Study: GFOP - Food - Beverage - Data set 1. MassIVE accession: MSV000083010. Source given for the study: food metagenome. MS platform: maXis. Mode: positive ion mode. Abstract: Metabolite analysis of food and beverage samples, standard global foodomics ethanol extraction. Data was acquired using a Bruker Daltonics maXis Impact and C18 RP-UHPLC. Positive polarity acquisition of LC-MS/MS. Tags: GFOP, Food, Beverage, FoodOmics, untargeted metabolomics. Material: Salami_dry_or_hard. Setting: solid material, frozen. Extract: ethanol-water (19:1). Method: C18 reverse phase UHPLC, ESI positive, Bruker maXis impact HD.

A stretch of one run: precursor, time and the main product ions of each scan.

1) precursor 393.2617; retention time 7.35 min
# abundant (above 30% of base peak)
393.261
# less abundant (5-30%)
391.333

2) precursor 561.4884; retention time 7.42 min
# abundant (above 30% of base peak)
561.488
# less abundant (5-30%)
95.086 133.102 135.114 137.132 184.071 209.158 221.147 279.229 293.248 307.261 321.283 335.220 337.204 343.218 392.242 413.342 433.403 435.343 449.367 543.478 544.485

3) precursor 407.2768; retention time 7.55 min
# abundant (above 30% of base peak)
407.278
# less abundant (5-30%)
133.066 184.075
# low abundance (below 5%)
405.347

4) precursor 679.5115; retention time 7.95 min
# abundant (above 30% of base peak)
184.074 351.251
# less abundant (5-30%)
352.253
# low abundance (below 5%)
185.076 353.259 677.393 677.463

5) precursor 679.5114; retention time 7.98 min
# abundant (above 30% of base peak)
184.073 351.251
# less abundant (5-30%)
335.194 352.253
# low abundance (below 5%)
336.193 351.184 353.206 677.465

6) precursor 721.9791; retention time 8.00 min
# abundant (above 30% of base peak)
133.086 144.076 184.074 633.390 719.465
# less abundant (5-30%)
89.061 166.086 177.113 184.040 185.074 210.119 321.169 325.161 335.221 335.259 337.271 355.226 361.192 478.336 481.267 504.352 577.526 583.511 613.341 657.361 677.439 701.407 715.411 718.454 720.476

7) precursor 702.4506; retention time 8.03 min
# abundant (above 30% of base peak)
184.074 702.446
# less abundant (5-30%)
133.086 185.078 317.205 335.261 336.259 337.271 338.267 699.451 700.455

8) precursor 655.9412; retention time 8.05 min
# abundant (above 30% of base peak)
89.058 133.085 177.112 317.178 335.189 353.202 613.342
# less abundant (5-30%)
155.103 184.076 188.097 221.137 337.202 437.241 459.274 569.315 613.297

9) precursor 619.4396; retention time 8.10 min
# abundant (above 30% of base peak)
540.007 619.440
# less abundant (5-30%)
289.943 331.955 351.962 393.970 413.976 415.973 455.987 457.987 475.993 477.989 541.006 558.017
# low abundance (below 5%)
125.991 269.937 287.945 290.932 291.941 309.953 311.945 329.956 333.950 349.965 352.944 353.957 354.944 373.963 391.976 395.969 416.956 478.991 495.998 520.003 559.023 602.021

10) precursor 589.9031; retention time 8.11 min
# abundant (above 30% of base peak)
133.086 177.110 349.173 501.280 525.296 569.307 587.557

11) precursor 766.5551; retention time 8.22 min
# abundant (above 30% of base peak)
184.073 625.521
# less abundant (5-30%)
185.075 339.287 626.522 627.529
# low abundance (below 5%)
86.099 109.102 121.099 124.999 131.086 133.102 147.120 149.136 186.078 203.179 265.251 308.293 330.272 331.285 337.207 340.293 341.305 361.276 623.505 628.536 762.593 763.492 763.542 763.587 764.556

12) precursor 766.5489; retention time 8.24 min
# abundant (above 30% of base peak)
184.074 625.520
# less abundant (5-30%)
185.076 339.292 626.522
# low abundance (below 5%)
120.967 131.086 133.100 146.982 149.134 151.149 161.135 186.080 203.181 264.281 265.254 269.221 330.274 340.293 361.274 393.308 480.359 623.504 624.504 625.415 627.526 628.543 629.547 707.491 763.496 764.549

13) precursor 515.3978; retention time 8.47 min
# abundant (above 30% of base peak)
223.049 231.143 331.220 350.258 350.761 387.242
# less abundant (5-30%)
112.028 131.003 149.013 167.025 240.147 295.196 313.203 313.272 314.207 332.220 351.261 388.245 405.256
# low abundance (below 5%)
85.102 95.085 121.035 184.075 203.127 212.137 224.055 232.144 233.139 241.154 296.196 315.208 350.200 351.767 352.253 359.265 406.260

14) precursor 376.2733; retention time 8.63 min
# abundant (above 30% of base peak)
339.222
# less abundant (5-30%)
83.087 93.068 95.086 112.031 121.100 131.001 135.119 149.013 149.131 165.165 167.024 223.049 247.244 265.254 321.210 322.213 339.295 340.224 357.234 376.275

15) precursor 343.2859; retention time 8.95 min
# abundant (above 30% of base peak)
184.073 264.269
# less abundant (5-30%)
86.098 125.000 185.072 236.240 265.270

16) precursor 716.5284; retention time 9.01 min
# abundant (above 30% of base peak)
184.074 575.504
# less abundant (5-30%)
185.076 573.491 574.495 576.507
# low abundance (below 5%)
95.086 109.102 121.102 125.000 135.118 137.127 186.080 237.220 263.238 265.252 280.252 308.295 311.259 337.277 339.286 476.315 542.491 575.407 577.468 577.513 578.525 666.475 714.510

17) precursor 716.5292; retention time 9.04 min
# abundant (above 30% of base peak)
184.074 575.503
# less abundant (5-30%)
185.075 339.291 573.485 576.509 577.513
# low abundance (below 5%)
95.086 109.102 124.998 149.133 184.026 237.220 238.224 265.255 266.257 280.267 311.258 337.278 338.278 378.276 574.493 578.524 667.487

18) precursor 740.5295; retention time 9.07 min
# abundant (above 30% of base peak)
184.074
# less abundant (5-30%)
185.079 599.505 600.506 603.533
# low abundance (below 5%)
81.070 86.098 95.086 125.003 146.982 163.152 186.078 237.223 263.238 306.279 313.276 337.275 360.258 363.292 597.489 598.525 601.515 604.538 679.466 738.547

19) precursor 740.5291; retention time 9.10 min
# abundant (above 30% of base peak)
184.073
# less abundant (5-30%)
185.077 599.505 600.508 603.534
# low abundance (below 5%)
86.097 121.102 124.999 146.985 237.222 263.235 306.277 313.278 337.272 363.289 601.518 602.527 604.540 738.508 738.556

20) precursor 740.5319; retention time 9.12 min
# abundant (above 30% of base peak)
184.073
# less abundant (5-30%)
599.504 600.509 603.535
# low abundance (below 5%)
95.086 109.103 125.000 146.982 185.077 186.078 263.238 306.277 313.275 337.272 363.288 597.516 601.517 602.523 604.537 738.530

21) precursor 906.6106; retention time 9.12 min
# abundant (above 30% of base peak)
603.537 604.539
# less abundant (5-30%)
188.092 220.039 601.519 605.543 822.572
# low abundance (below 5%)
152.073 184.074 206.103 250.049 263.238 265.253 267.268 268.060 283.018 304.081 305.982 326.068 337.280 600.543 602.519 725.554 823.567 824.559 852.584 870.584 871.592 888.598 889.597 906.605

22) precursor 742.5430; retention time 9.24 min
# abundant (above 30% of base peak)
184.074 601.520
# less abundant (5-30%)
602.523 603.532
# low abundance (below 5%)
109.101 123.118 125.001 185.077 263.237 265.253 306.279 337.275 599.504 600.508 604.539 605.548 703.468

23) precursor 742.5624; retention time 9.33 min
# abundant (above 30% of base peak)
184.074
# less abundant (5-30%)
185.076 601.520 602.523
# low abundance (below 5%)
125.000 263.237 265.253 306.281 337.273 339.289 502.330 603.530 604.536

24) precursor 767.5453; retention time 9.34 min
# abundant (above 30% of base peak)
184.074
# less abundant (5-30%)
146.982 341.306 625.520 626.524 705.483 764.557
# low abundance (below 5%)
86.098 95.085 125.000 164.008 185.076 279.270 328.265 339.289 559.505 581.494 627.526 706.485 709.478 721.478 765.560

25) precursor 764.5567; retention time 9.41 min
# abundant (above 30% of base peak)
184.074
# less abundant (5-30%)
146.983 185.077 625.519 705.484 764.558
# low abundance (below 5%)
86.097 124.999 186.078 279.268 341.305 626.522 706.486 761.591 762.590

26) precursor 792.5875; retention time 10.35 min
# abundant (above 30% of base peak)
184.074
# less abundant (5-30%)
164.008 185.077 627.534 649.516 650.522 653.551 747.491 790.539
# low abundance (below 5%)
86.097 120.966 125.000 146.000 146.981 186.080 341.305 463.222 604.540 628.535 651.534 652.534 654.557 655.565 731.498 732.498 733.514 748.496 749.501 792.589

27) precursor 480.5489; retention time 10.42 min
# abundant (above 30% of base peak)
480.550
# less abundant (5-30%)
240.270 478.535
# low abundance (below 5%)
241.274 337.268 339.282 478.339

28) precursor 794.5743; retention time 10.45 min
# abundant (above 30% of base peak)
184.074 653.551
# less abundant (5-30%)
185.076 654.554 655.557 792.588
# low abundance (below 5%)
125.001 146.983 164.007 186.078 201.165 341.305 356.297 387.290 627.540 628.538 649.518 650.522 651.525 656.559 732.506 733.509 748.500 749.497 790.540 791.541

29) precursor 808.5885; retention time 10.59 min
# abundant (above 30% of base peak)
184.073
# less abundant (5-30%)
146.982 623.501 747.494 806.569 808.582
# low abundance (below 5%)
86.098 185.078 208.000 264.268 601.521 602.528 624.501 632.634 748.499 749.504

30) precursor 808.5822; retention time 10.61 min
# abundant (above 30% of base peak)
184.074
# less abundant (5-30%)
146.982 185.077 264.269 601.518 623.502 747.493 806.568 808.582
# low abundance (below 5%)
86.097 87.044 124.998 186.079 265.267 465.239 602.523 624.502 625.509 632.634 748.500 749.504 794.691

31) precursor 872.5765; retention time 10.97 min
# abundant (above 30% of base peak)
872.576
# less abundant (5-30%)
184.076 200.122 417.246 475.287 870.596
# low abundance (below 5%)
87.047 203.129 258.166 359.208 476.292 533.335 591.375 649.416 765.497 766.516 806.562 823.536 870.099

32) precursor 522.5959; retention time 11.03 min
# abundant (above 30% of base peak)
522.598
# less abundant (5-30%)
184.074 520.584
# low abundance (below 5%)
381.333 519.579

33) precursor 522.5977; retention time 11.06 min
# abundant (above 30% of base peak)
522.598
# less abundant (5-30%)
184.073 520.585
# low abundance (below 5%)
270.316

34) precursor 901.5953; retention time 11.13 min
# abundant (above 30% of base peak)
901.597
# less abundant (5-30%)
475.293 533.332 707.453 899.115
# low abundance (below 5%)
87.044 184.074 200.125 203.125 229.142 287.184 305.981 417.249 591.374 592.380 649.415 650.430 736.529 765.496 823.528 881.582 899.620

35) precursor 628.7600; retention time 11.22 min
# abundant (above 30% of base peak)
628.758
# low abundance (below 5%)
438.285 447.293 563.378 625.596 626.584

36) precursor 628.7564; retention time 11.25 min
# abundant (above 30% of base peak)
628.759 629.094
# less abundant (5-30%)
628.080 628.415
# low abundance (below 5%)
628.573

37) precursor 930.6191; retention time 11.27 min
# abundant (above 30% of base peak)
930.617
# less abundant (5-30%)
184.073 417.243 765.496 928.644
# low abundance (below 5%)
87.044 117.093 157.119 200.123 233.172 261.161 326.065 341.195 475.285 533.331 534.333 591.375 592.374 649.417 707.447 708.454 760.587 766.537 782.564 823.538 824.537 881.581 928.164

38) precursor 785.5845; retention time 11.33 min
# abundant (above 30% of base peak)
184.074
# less abundant (5-30%)
146.982 185.077 599.500 723.495 729.486 782.569 783.568
# low abundance (below 5%)
86.096 577.517 578.521 600.505 605.495 724.498 725.513 730.485 783.480 783.866 785.585

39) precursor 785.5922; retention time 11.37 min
# abundant (above 30% of base peak)
184.074
# less abundant (5-30%)
146.982 185.078 599.500 723.492 729.479 782.567 783.568
# low abundance (below 5%)
86.097 125.000 186.078 577.515 578.521 600.504 605.486 619.528 620.533 724.495 730.484 783.871 785.591

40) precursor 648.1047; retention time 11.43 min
# abundant (above 30% of base peak)
264.269 648.105
# less abundant (5-30%)
252.268 282.284 447.295 645.545 646.553
# low abundance (below 5%)
175.130 265.270 313.192 337.100 391.286 563.366 632.637 632.765 645.490
